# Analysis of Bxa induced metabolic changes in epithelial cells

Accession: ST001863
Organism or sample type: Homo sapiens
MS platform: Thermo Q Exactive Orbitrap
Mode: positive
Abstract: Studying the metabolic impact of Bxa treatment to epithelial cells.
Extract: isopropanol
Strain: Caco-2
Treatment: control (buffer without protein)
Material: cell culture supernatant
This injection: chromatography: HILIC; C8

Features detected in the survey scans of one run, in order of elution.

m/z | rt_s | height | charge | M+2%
123.100 | 320 | 2.5e4 | - | -
522.598 | 320 | 4.1e4 | 1 | -
577.539 | 320 | 2.9e4 | - | -
223.988 | 321 | 5.9e4 | - | -
287.889 | 321 | 5.5e4 | - | -
708.512 | 321 | 4.2e4 | - | -
320.097 | 321 | 3.0e4 | - | -
229.199 | 321 | 2.1e4 | - | -
441.330 | 322 | 5.4e4 | 2 | -
200.972 | 322 | 2.6e4 | - | -
163.133 | 323 | 1.0e5 | - | -
491.375 | 323 | 6.2e4 | 2 | -
204.087 | 323 | 4.7e4 | 1 | -
515.170 | 323 | 8.7e4 | - | -
480.335 | 323 | 3.4e4 | 2 | -
696.650 | 324 | 2.0e5 | 1 | -
205.062 | 324 | 2.9e4 | - | -
245.074 | 324 | 3.0e4 | - | -
682.635 | 324 | 2.6e4 | 1 | -
204.087 | 325 | 6.1e4 | - | -
277.118 | 325 | 2.0e4 | - | -
201.984 | 325 | 4.8e4 | - | -
205.062 | 325 | 4.3e4 | - | -
698.657 | 325 | 2.3e4 | - | -
516.173 | 325 | 2.3e4 | - | -
652.516 | 325 | 2.0e4 | 1 | -
666.604 | 325 | 2.4e4 | - | -
654.604 | 326 | 2.3e4 | 1 | -
89.507 | 326 | 2.0e5 | - | -
272.982 | 326 | 1.8e5 | 1 | 20
159.969 | 326 | 1.4e5 | - | -
287.889 | 326 | 8.8e4 | - | -
131.930 | 326 | 7.8e4 | - | -
174.953 | 326 | 6.7e4 | - | -
98.512 | 326 | 4.4e4 | - | -
139.963 | 326 | 4.4e4 | - | -
154.990 | 326 | 4.2e4 | - | -
139.988 | 326 | 3.9e4 | - | -
277.860 | 326 | 3.8e4 | - | -
97.969 | 326 | 3.8e4 | - | -
278.032 | 326 | 3.0e4 | - | -
149.940 | 326 | 3.0e4 | - | -
318.887 | 326 | 2.5e4 | - | -
382.936 | 326 | 2.5e4 | - | -
186.981 | 326 | 2.3e4 | - | -
380.920 | 326 | 2.2e4 | - | -
138.995 | 326 | 2.1e4 | - | -
133.927 | 326 | 2.0e4 | - | -
640.588 | 326 | 1.2e5 | 1 | 10
189.094 | 327 | 1.9e5 | - | -
477.359 | 327 | 2.1e4 | 2 | -
527.403 | 328 | 1.3e5 | 2 | -
205.063 | 328 | 4.9e4 | - | -
274.983 | 328 | 2.3e4 | - | -
312.130 | 328 | 1.4e5 | 1 | -
205.074 | 328 | 5.2e4 | - | -
426.159 | 328 | 3.2e4 | - | -
334.112 | 328 | 2.9e4 | - | -
180.088 | 328 | 2.1e4 | - | -
204.087 | 329 | 9.2e4 | - | -
183.086 | 329 | 3.7e4 | - | -
278.009 | 329 | 2.1e4 | - | -
205.073 | 330 | 4.0e4 | - | -
470.351 | 330 | 3.7e4 | 2 | -
612.557 | 330 | 3.1e4 | 1 | -
155.054 | 330 | 5.9e4 | - | -
454.184 | 331 | 7.3e4 | 1 | -
112.050 | 331 | 4.4e4 | - | -
138.055 | 331 | 2.0e4 | - | -
387.148 | 331 | 5.3e4 | 1 | -
664.220 | 331 | 3.1e4 | 1 | 63
263.027 | 331 | 1.9e4 | - | -
248.064 | 332 | 1.4e5 | 1 | -
207.072 | 332 | 8.3e4 | - | -
267.155 | 332 | 5.0e4 | - | -
463.343 | 332 | 3.9e4 | 2 | -
221.042 | 332 | 3.6e4 | - | -
662.223 | 332 | 2.0e4 | 1 | -
380.165 | 332 | 8.8e4 | 1 | -
513.388 | 332 | 6.6e4 | 2 | -
204.087 | 333 | 1.2e5 | - | -
222.097 | 333 | 7.0e4 | 1 | -
186.076 | 333 | 4.8e4 | - | -
205.064 | 333 | 4.9e4 | - | -
652.515 | 333 | 4.4e4 | - | -
752.559 | 333 | 3.2e4 | 1 | -
748.528 | 333 | 2.8e4 | 1 | -
260.053 | 333 | 2.4e4 | - | -
502.349 | 333 | 2.0e4 | 2 | -
327.201 | 334 | 4.3e4 | - | -
345.232 | 334 | 4.0e4 | - | -
420.200 | 334 | 7.6e4 | 1 | -
245.083 | 334 | 6.2e4 | 1 | -
750.543 | 334 | 3.5e4 | 1 | -
628.243 | 334 | 2.4e4 | 1 | 38
653.518 | 334 | 2.3e4 | - | -
724.528 | 335 | 5.5e4 | 1 | -
245.161 | 335 | 2.4e4 | - | -
349.184 | 335 | 2.4e4 | - | -
768.554 | 335 | 5.3e4 | 1 | 18
